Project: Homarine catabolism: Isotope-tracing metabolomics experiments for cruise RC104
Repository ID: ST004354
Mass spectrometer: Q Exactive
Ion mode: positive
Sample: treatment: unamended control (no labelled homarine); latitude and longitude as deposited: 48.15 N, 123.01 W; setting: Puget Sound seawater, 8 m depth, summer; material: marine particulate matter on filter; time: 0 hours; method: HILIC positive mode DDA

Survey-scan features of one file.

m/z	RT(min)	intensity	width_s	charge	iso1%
185.0307	10.90	3.4e4	65	-	-
189.1232	10.90	2.9e4	29	-	-
163.0793	10.90	1.6e4	28	-	-
212.0201	10.90	8.8e3	36	-	-
211.0746	10.90	7.2e3	12	-	-
142.0036	10.90	7.0e3	11	-	-
132.0655	10.90	6.6e3	7	-	-
147.0763	10.92	2.5e4	26	-	-
165.9605	10.92	1.1e4	44	-	-
188.9680	10.92	1.1e4	34	-	-
310.0531	10.92	9.1e3	22	-	-
96.0448	10.92	6.6e3	19	-	-
170.9575	10.95	3.1e4	51	-	-
82.0531	10.95	9.8e3	44	-	-
159.0303	10.95	9.6e3	51	-	-
133.9679	10.95	9.2e3	37	-	-
269.0394	10.95	9.1e3	19	-	-
256.1653	10.95	7.8e3	10	-	-
171.9943	10.97	1.5e4	50	-	-
173.0208	10.97	1.2e4	25	-	-
158.1650	10.97	1.2e4	22	-	-
245.0952	10.97	1.0e4	46	-	-
761.0254	10.97	8.5e3	25	-	-
259.1284	10.97	6.6e3	7	-	-
77.0392	11.00	7.6e3	26	-	-
348.1477	11.02	2.4e4	21	-	-
144.0042	11.02	1.3e4	47	-	-
160.0734	11.02	9.2e3	14	-	-
130.0863	11.04	2.8e4	32	-	-
177.0949	11.04	2.2e4	25	-	-
275.1346	11.04	1.3e4	26	-	-
173.0920	11.04	1.1e4	24	-	-
251.1113	11.04	9.1e3	11	-	-
253.1825	11.04	8.2e3	14	-	-
760.0273	11.04	8.1e3	24	-	-
101.0348	11.04	6.5e3	14	-	-
101.0794	11.04	6.1e3	9	-	-
186.0274	11.07	4.2e4	48	-	-
387.8459	11.07	1.1e4	13	-	-
385.8489	11.07	1.1e4	33	-	-
